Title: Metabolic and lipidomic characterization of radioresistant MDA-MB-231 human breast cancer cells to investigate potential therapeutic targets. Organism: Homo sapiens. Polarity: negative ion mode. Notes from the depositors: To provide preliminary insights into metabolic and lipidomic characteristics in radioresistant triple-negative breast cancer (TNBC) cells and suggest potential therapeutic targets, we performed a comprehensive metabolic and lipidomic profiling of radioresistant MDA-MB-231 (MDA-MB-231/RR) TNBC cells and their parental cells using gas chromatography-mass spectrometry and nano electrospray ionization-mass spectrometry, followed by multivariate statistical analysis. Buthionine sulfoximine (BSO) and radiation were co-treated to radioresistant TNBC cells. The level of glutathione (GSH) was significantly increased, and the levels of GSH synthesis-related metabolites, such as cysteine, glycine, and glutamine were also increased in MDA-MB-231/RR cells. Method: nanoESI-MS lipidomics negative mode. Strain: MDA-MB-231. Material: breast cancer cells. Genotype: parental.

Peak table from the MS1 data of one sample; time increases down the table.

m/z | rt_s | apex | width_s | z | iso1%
861.6 | 34 | 3.4e3 | 6 | 1 | 45
883.7 | 34 | 2.2e3 | 4 | - | -
622.3 | 34 | 2.1e3 | 7 | - | -
746.6 | 34 | 2.0e3 | 4 | - | -
642.1 | 34 | 2.0e3 | 12 | - | -
553.1 | 34 | 1.8e3 | 6 | - | -
616.1 | 34 | 4.5e3 | 6 | - | -
593.2 | 34 | 3.5e3 | 5 | - | -
551.1 | 34 | 3.2e3 | 4 | - | -
761.8 | 34 | 3.0e3 | 6 | - | -
783.9 | 34 | 2.8e3 | 8 | - | -
591.0 | 34 | 2.8e3 | 5 | - | -
635.0 | 34 | 2.3e3 | 9 | - | -
1067.5 | 34 | 2.0e3 | 12 | - | -
1035.9 | 34 | 1.8e3 | 2 | - | -
568.1 | 35 | 4.7e3 | 6 | - | -
1040.6 | 35 | 2.8e3 | 6 | 1 | 80
863.3 | 35 | 2.4e3 | 1 | - | -
666.4 | 35 | 1.9e3 | 2 | - | -
583.7 | 35 | 4.4e3 | 1 | - | -
580.3 | 35 | 3.3e3 | 13 | - | -
807.2 | 35 | 2.7e3 | 1 | - | -
1060.5 | 35 | 2.1e3 | 2 | - | -
1063.1 | 35 | 2.0e3 | 4 | - | -
911.7 | 35 | 1.9e3 | 8 | - | -
632.2 | 35 | 2.7e3 | 5 | - | -
776.6 | 35 | 2.2e3 | 5 | - | -
621.0 | 35 | 1.9e3 | 3 | - | -
608.3 | 35 | 4.4e3 | 4 | - | -
595.2 | 35 | 4.4e3 | 7 | - | -
790.6 | 35 | 3.5e3 | 2 | - | -
809.1 | 35 | 3.1e3 | 3 | - | -
748.3 | 35 | 2.9e3 | 1 | - | -
834.5 | 35 | 2.6e3 | 8 | - | -
750.6 | 35 | 2.5e3 | 6 | - | -
615.1 | 35 | 2.3e3 | 11 | - | -
624.1 | 35 | 2.2e3 | 11 | - | -
792.4 | 35 | 2.0e3 | 6 | - | -
862.6 | 35 | 1.9e3 | 4 | - | -
818.2 | 35 | 3.2e3 | 5 | 1 | 77
600.0 | 35 | 2.8e3 | 12 | 1 | 57
762.3 | 35 | 2.6e3 | 5 | - | -
1014.7 | 35 | 2.1e3 | 3 | - | -
592.2 | 35 | 3.9e3 | 10 | - | -
589.3 | 35 | 3.0e3 | 5 | - | -
595.8 | 35 | 3.0e3 | 2 | - | -
617.0 | 35 | 3.0e3 | 12 | - | -
622.1 | 35 | 2.0e3 | 10 | - | -
616.4 | 35 | 3.7e3 | 1 | - | -
589.1 | 35 | 3.4e3 | 10 | - | -
540.1 | 35 | 3.2e3 | 7 | 1 | 47
861.6 | 35 | 3.0e3 | 4 | - | -
508.6 | 35 | 2.9e3 | 2 | - | -
593.2 | 35 | 2.8e3 | 6 | - | -
864.6 | 35 | 2.8e3 | 4 | - | -
806.6 | 35 | 2.5e3 | 3 | - | -
777.5 | 35 | 1.9e3 | 4 | - | -
844.5 | 35 | 1.9e3 | 6 | - | -
511.1 | 35 | 4.1e3 | 4 | - | -
597.4 | 35 | 2.4e3 | 5 | - | -
719.6 | 35 | 2.3e3 | 11 | - | -
791.5 | 35 | 2.3e3 | 2 | - | -
595.3 | 36 | 4.9e3 | 3 | - | -
761.3 | 36 | 4.6e3 | 8 | - | -
578.0 | 36 | 4.5e3 | 6 | - | -
576.1 | 36 | 4.1e3 | 6 | - | -
583.4 | 36 | 3.9e3 | 2 | - | -
790.8 | 36 | 2.4e3 | 1 | - | -
549.2 | 36 | 2.3e3 | 6 | - | -
834.8 | 36 | 2.2e3 | 5 | - | -
623.2 | 36 | 2.1e3 | 7 | - | -
1015.7 | 36 | 1.9e3 | 3 | - | -
666.1 | 36 | 1.9e3 | 4 | - | -
587.8 | 36 | 4.4e3 | 5 | - | -
618.2 | 36 | 2.6e3 | 2 | 1 | 58
749.6 | 36 | 2.0e3 | 8 | - | -
638.1 | 36 | 1.9e3 | 7 | - | -
561.8 | 36 | 5.1e3 | 6 | - | -
558.3 | 36 | 3.8e3 | 8 | - | -
534.2 | 36 | 2.8e3 | 4 | - | -
633.9 | 36 | 2.3e3 | 2 | - | -
1065.2 | 36 | 2.1e3 | 11 | - | -
863.6 | 36 | 4.5e3 | 5 | - | -
511.4 | 36 | 3.1e3 | 1 | - | -
883.6 | 36 | 2.5e3 | 3 | - | -
837.4 | 36 | 2.5e3 | 1 | - | -
757.4 | 36 | 2.3e3 | 5 | - | -
1067.9 | 36 | 2.0e3 | 9 | 1 | 57
582.4 | 36 | 4.6e3 | 6 | - | -
819.4 | 36 | 2.5e3 | 5 | 1 | 65
508.2 | 36 | 2.3e3 | 6 | - | -
617.6 | 36 | 2.0e3 | 3 | - | -
600.1 | 36 | 2.8e3 | 10 | - | -
533.0 | 36 | 2.4e3 | 4 | - | -
889.6 | 36 | 2.4e3 | 6 | - | -
641.2 | 36 | 2.0e3 | 10 | - | -
1068.4 | 36 | 1.9e3 | 14 | - | -
764.5 | 36 | 1.8e3 | 6 | - | -
789.6 | 36 | 4.4e3 | 3 | - | -
818.4 | 36 | 4.1e3 | 8 | - | -
807.3 | 36 | 4.0e3 | 4 | - | -
614.2 | 36 | 3.5e3 | 5 | - | -
776.7 | 36 | 2.7e3 | 2 | 1 | 52
805.5 | 36 | 2.7e3 | 6 | - | -
774.5 | 36 | 2.3e3 | 5 | - | -
540.5 | 36 | 2.2e3 | 1 | - | -
808.0 | 37 | 4.5e3 | 22 | - | -
567.1 | 37 | 4.1e3 | 7 | - | -
569.2 | 37 | 3.1e3 | 8 | 1 | 49
581.2 | 37 | 2.7e3 | 7 | - | -
589.6 | 37 | 2.6e3 | 4 | - | -
837.6 | 37 | 2.3e3 | 3 | - | -
722.6 | 37 | 2.3e3 | 5 | - | -
1065.1 | 37 | 2.2e3 | 3 | - | -
805.2 | 37 | 2.1e3 | 2 | - | -
599.1 | 37 | 2.0e3 | 11 | - | -
816.2 | 37 | 1.9e3 | 2 | - | -
538.1 | 37 | 4.6e3 | 13 | - | -
718.6 | 37 | 3.5e3 | 5 | 1 | 73
579.1 | 37 | 2.7e3 | 5 | - | -
581.5 | 37 | 2.4e3 | 3 | - | -
615.6 | 37 | 3.2e3 | 1 | - | -
746.6 | 37 | 2.3e3 | 3 | - | -
580.7 | 37 | 2.2e3 | 2 | - | -
775.6 | 37 | 2.2e3 | 10 | - | -
1088.8 | 37 | 1.9e3 | 5 | 1 | 89
758.3 | 37 | 3.2e3 | 10 | - | -
634.2 | 37 | 2.4e3 | 3 | - | -
607.1 | 37 | 4.0e3 | 9 | - | -
557.9 | 37 | 2.5e3 | 2 | - | -
835.6 | 37 | 4.0e3 | 5 | - | -
578.9 | 37 | 3.3e3 | 8 | - | -
837.0 | 37 | 2.2e3 | 1 | - | -
835.1 | 37 | 2.2e3 | 2 | - | -
886.6 | 37 | 4.4e3 | 6 | - | -
511.0 | 37 | 4.1e3 | 6 | - | -
1040.7 | 37 | 2.5e3 | 6 | - | -
507.1 | 37 | 2.0e3 | 16 | - | -
862.6 | 37 | 2.1e3 | 6 | - | -
598.1 | 38 | 2.7e3 | 9 | - | -
838.5 | 38 | 2.1e3 | 3 | 1 | 73
558.7 | 38 | 4.9e3 | 2 | - | -
559.3 | 38 | 4.7e3 | 3 | - | -
582.1 | 38 | 3.2e3 | 2 | - | -
552.4 | 38 | 2.4e3 | 2 | - | -
615.3 | 38 | 2.4e3 | 3 | - | -
626.0 | 38 | 2.0e3 | 7 | - | -
1086.8 | 38 | 1.8e3 | 3 | - | -
818.5 | 38 | 3.9e3 | 5 | - | -
790.4 | 38 | 3.5e3 | 2 | 1 | 53
612.8 | 38 | 3.4e3 | 4 | - | -
577.2 | 38 | 3.1e3 | 5 | - | -
630.9 | 38 | 2.8e3 | 10 | - | -
1066.6 | 38 | 2.7e3 | 5 | - | -
757.7 | 38 | 2.4e3 | 2 | - | -
775.6 | 38 | 2.3e3 | 4 | - | -
630.9 | 38 | 2.3e3 | 6 | - | -
837.5 | 38 | 2.1e3 | 4 | - | -
1087.4 | 38 | 2.0e3 | 10 | - | -
831.2 | 38 | 1.9e3 | 6 | - | -
596.2 | 38 | 4.9e3 | 8 | - | -
747.7 | 38 | 4.2e3 | 1 | - | -
886.8 | 38 | 4.1e3 | 1 | - | -
833.7 | 38 | 2.8e3 | 2 | - | -
810.5 | 38 | 2.7e3 | 11 | - | -
596.8 | 38 | 2.2e3 | 4 | - | -
774.5 | 38 | 1.9e3 | 5 | - | -
634.6 | 38 | 1.9e3 | 15 | - | -
835.6 | 38 | 4.6e3 | 5 | - | -
588.1 | 38 | 4.5e3 | 2 | - | -
864.6 | 38 | 3.0e3 | 6 | - | -
818.1 | 38 | 2.7e3 | 2 | - | -
507.2 | 38 | 2.1e3 | 10 | - | -
817.9 | 38 | 1.9e3 | 2 | - | -
860.6 | 38 | 1.9e3 | 2 | - | -
612.4 | 38 | 4.2e3 | 6 | - | -
550.1 | 38 | 3.3e3 | 2 | - | -
577.0 | 38 | 2.5e3 | 6 | - | -
512.2 | 38 | 2.4e3 | 6 | - | -
732.5 | 38 | 2.1e3 | 4 | - | -
820.6 | 38 | 2.1e3 | 4 | - | -
745.7 | 38 | 2.1e3 | 4 | - | -
1040.0 | 38 | 2.0e3 | 14 | - | -
557.0 | 38 | 3.7e3 | 15 | - | -
511.7 | 38 | 2.6e3 | 2 | - | -
630.3 | 38 | 2.2e3 | 2 | - | -
609.7 | 39 | 4.3e3 | 3 | - | -
551.2 | 39 | 2.9e3 | 9 | - | -
810.1 | 39 | 2.9e3 | 10 | - | -
883.7 | 39 | 2.6e3 | 2 | - | -
624.2 | 39 | 2.2e3 | 6 | - | -
625.6 | 39 | 2.0e3 | 6 | - | -
1059.2 | 39 | 1.9e3 | 1 | - | -
582.4 | 39 | 4.8e3 | 6 | - | -
614.6 | 39 | 2.4e3 | 6 | - | -
632.8 | 39 | 2.4e3 | 2 | - | -
833.4 | 39 | 2.1e3 | 4 | - | -
1062.5 | 39 | 2.0e3 | 23 | - | -
552.2 | 39 | 2.8e3 | 10 | - | -
617.1 | 39 | 2.8e3 | 8 | - | -
